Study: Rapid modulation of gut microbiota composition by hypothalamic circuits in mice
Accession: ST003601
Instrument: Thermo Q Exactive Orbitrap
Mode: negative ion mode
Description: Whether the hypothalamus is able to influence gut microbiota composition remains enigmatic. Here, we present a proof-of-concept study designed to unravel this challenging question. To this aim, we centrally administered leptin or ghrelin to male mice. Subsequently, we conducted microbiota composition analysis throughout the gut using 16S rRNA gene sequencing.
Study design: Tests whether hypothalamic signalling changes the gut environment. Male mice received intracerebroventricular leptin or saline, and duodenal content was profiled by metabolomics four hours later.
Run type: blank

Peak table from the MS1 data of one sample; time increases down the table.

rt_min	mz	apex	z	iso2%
24.11	197.9070	3.7e4	-	-
24.16	91.0148	1.7e5	-	-
24.16	182.9971	1.0e5	-	-
24.27	245.9032	4.1e4	-	-
24.27	115.0161	4.0e4	-	-
24.27	182.8975	3.9e4	-	-
24.32	145.8632	2.7e4	-	-
24.38	91.0197	8.8e4	-	-
24.38	130.9934	5.7e4	-	-
24.38	192.0675	3.9e4	-	-
24.38	116.9085	3.4e4	-	-
24.38	185.8459	3.4e4	-	-
24.43	90.9979	1.7e5	-	-
24.43	159.9873	3.3e4	-	-
24.43	343.8939	3.0e4	-	-
24.43	181.9482	2.9e4	-	-
24.49	62.9854	4.0e4	-	-
24.49	210.9504	4.0e4	-	-
24.49	69.0094	3.6e4	-	-
24.49	144.9929	3.3e4	-	-
24.49	146.0293	2.8e4	-	-
24.54	228.9992	1.7e5	-	-
24.54	187.8526	7.3e4	-	-
24.54	194.1042	4.9e4	-	-
24.54	94.9726	4.7e4	-	-
24.54	82.9466	4.0e4	-	-
24.54	195.0517	3.5e4	-	-
24.59	326.9035	5.0e4	-	-
24.59	238.9320	3.7e4	-	-
24.65	90.9802	2.3e5	-	-
24.65	123.0627	1.9e5	-	-
24.65	197.8086	1.7e5	-	-
24.65	209.0671	1.6e5	-	-
24.65	148.0450	1.6e5	-	-
24.65	163.0260	1.5e5	-	-
24.65	130.0885	1.4e5	-	-
24.65	195.8115	1.3e5	-	-
24.65	101.0255	9.4e4	-	-
24.65	104.0363	9.1e4	-	-
24.65	193.0363	7.0e4	-	-
24.65	144.0677	6.8e4	-	-
24.65	179.0573	6.5e4	-	-
24.65	226.0654	4.7e4	-	-
24.65	134.0506	3.2e4	-	-
24.70	90.9820	2.2e5	-	-
24.70	161.0467	1.2e5	-	-
24.70	147.0310	4.8e4	-	-
24.70	165.8376	3.4e4	-	-
24.76	144.9245	6.8e4	-	-
24.76	137.0467	6.0e4	-	-
24.76	188.9339	5.6e4	-	-
24.76	125.0257	4.3e4	-	-
24.76	403.3067	3.9e4	-	-
24.76	140.0366	3.7e4	-	-
24.76	148.9812	2.8e4	-	-
24.76	277.9064	2.8e4	-	-
24.81	91.0969	3.7e4	-	-
24.81	61.9900	2.8e4	-	-
24.86	112.0417	3.8e4	-	-
24.92	117.0571	4.0e4	-	-
24.97	239.9039	1.4e5	-	-
24.97	146.9732	7.8e4	-	-
24.97	90.9867	6.8e4	-	-
24.97	265.8505	4.6e4	-	-
24.97	255.9219	4.5e4	-	-
24.97	163.9300	4.4e4	-	-
24.97	241.9896	3.6e4	-	-
24.97	159.9873	3.5e4	-	-
24.97	201.1250	3.5e4	-	-
25.02	289.0676	6.0e4	-	-
25.02	181.0378	3.5e4	-	-
25.08	92.0351	7.1e4	-	-
25.08	115.0162	3.5e4	-	-
25.08	220.9273	3.3e4	-	-
25.13	165.0428	1.1e5	-	-
25.13	144.0466	2.9e4	-	-
25.18	129.0570	2.2e5	-	-
25.18	187.8531	9.8e4	-	-
25.18	219.8458	5.3e4	-	-
25.18	207.8376	4.5e4	-	-
25.18	245.9027	3.6e4	-	-
25.18	171.0787	3.6e4	-	-
25.24	207.9191	2.2e5	-	-
25.24	209.9496	2.1e5	-	-
25.24	214.8917	8.7e4	-	-
25.24	265.8770	6.1e4	-	-
25.24	192.8563	5.1e4	-	-
25.24	188.8586	3.7e4	-	-
25.24	191.9296	3.7e4	-	-
25.24	90.9345	3.6e4	-	-
25.29	197.8904	2.1e5	-	-
25.29	187.8705	1.0e5	-	-
25.29	275.9058	9.1e4	-	-
25.29	187.0985	4.6e4	-	-
25.34	195.9066	8.4e4	-	-
25.34	199.8504	6.8e4	-	-
25.34	84.9437	3.3e4	-	-
25.34	666.1640	3.2e4	-	-
25.40	213.9173	1.0e5	-	-
25.40	258.8188	3.6e4	-	-
25.45	240.9024	1.7e5	-	-
25.45	172.8311	1.3e5	-	-
25.50	90.9822	2.0e5	-	-
25.50	182.9961	1.3e5	-	-
25.50	453.2860	3.5e4	-	-
25.56	155.8754	3.7e4	-	-
25.61	136.0357	6.3e4	-	-
25.61	187.9351	6.2e4	-	-
25.61	174.8297	6.1e4	-	-
25.61	403.3069	3.9e4	-	-
25.61	160.8802	3.7e4	-	-
25.66	187.8532	1.0e5	-	-
25.66	183.8492	5.6e4	-	-
25.66	184.9030	4.9e4	-	-
25.66	130.9935	3.8e4	-	-
25.72	191.8632	5.5e4	-	-
25.72	235.9264	5.0e4	-	-
25.72	114.9911	4.2e4	-	-
25.72	270.9353	3.9e4	-	-
25.72	282.9406	3.3e4	-	-
25.72	196.9477	3.0e4	-	-
25.77	197.8528	1.7e5	-	-
25.77	168.8372	1.7e5	-	-
25.77	224.9091	1.7e5	-	-
25.77	157.8844	1.0e5	-	-
25.77	248.8871	6.0e4	-	-
25.77	194.0829	5.8e4	-	-
25.77	159.9663	4.7e4	-	-
25.82	195.8559	1.2e5	-	-
25.82	299.9311	4.7e4	-	-
25.82	450.2854	2.9e4	-	-
25.88	199.8875	7.2e4	-	-
25.88	159.0676	4.1e4	-	-
25.93	146.9398	2.3e5	-	-
25.93	124.8924	1.2e5	-	-
25.93	163.9300	4.6e4	-	-
25.93	194.1043	3.5e4	-	-
25.93	134.0506	3.1e4	-	-
25.98	83.0256	1.5e5	-	-
25.98	210.8678	5.9e4	-	-
25.98	375.2756	5.4e4	-	-
25.98	178.9782	4.2e4	-	-
25.98	162.8772	3.2e4	-	-
26.04	170.8343	2.2e5	-	-
26.04	188.8956	1.8e5	-	-
26.04	213.9116	5.3e4	-	-
26.04	91.0216	4.9e4	-	-
26.04	101.0255	4.9e4	-	-
26.04	153.9011	4.9e4	-	-
26.04	103.0048	4.6e4	-	-
26.04	84.9912	4.2e4	-	-
26.04	147.9713	3.9e4	-	-
26.04	249.8922	3.8e4	-	-
26.09	182.9975	1.6e5	-	-
26.09	170.8850	1.1e5	-	-
26.09	146.9841	9.9e4	-	-
26.09	146.9733	8.6e4	-	-
26.09	181.0377	3.8e4	-	-
26.09	162.8951	2.5e4	-	-
26.20	172.8688	9.1e4	-	-
26.20	104.0363	4.9e4	-	-
26.25	131.0726	6.9e4	-	-
26.30	317.8306	8.5e4	-	-
26.30	188.9501	6.9e4	-	-
26.30	376.8769	5.5e4	-	-
26.30	157.9718	3.2e4	-	-
26.30	316.8750	3.2e4	-	-
26.36	163.8739	1.2e5	-	-
26.36	453.3049	6.5e4	-	-
26.36	265.9116	6.2e4	-	-
26.36	214.9542	5.6e4	-	-
26.36	467.3016	5.4e4	-	-
26.36	125.0368	5.1e4	-	-
26.36	244.8966	4.8e4	-	-
26.36	155.8754	4.1e4	-	-
26.36	195.0520	4.0e4	-	-
26.41	137.0256	5.9e4	-	-
26.41	211.9472	4.0e4	-	-
26.41	310.9320	3.7e4	-	-
26.41	138.8614	3.6e4	-	-
26.47	303.0834	1.0e5	-	-
26.47	240.9111	8.6e4	-	-
26.47	90.9863	7.0e4	-	-
26.47	145.8633	5.3e4	-	-
26.47	112.0417	5.1e4	-	-
26.47	237.9505	4.2e4	-	-
26.47	141.9250	3.6e4	-	-
26.47	164.9390	3.3e4	-	-
26.52	170.8718	1.4e5	-	-
26.52	145.9509	7.8e4	-	-
26.52	103.0049	4.7e4	-	-
26.52	423.2754	4.4e4	-	-
26.52	73.9708	3.7e4	-	-
26.57	180.9006	1.6e5	-	-
26.57	163.8407	1.5e5	-	-
26.57	187.8714	1.0e5	-	-
26.57	238.9322	3.9e4	-	-
26.57	246.9272	3.2e4	-	-
26.63	91.0151	1.3e5	-	-
26.63	146.9729	9.3e4	-	-
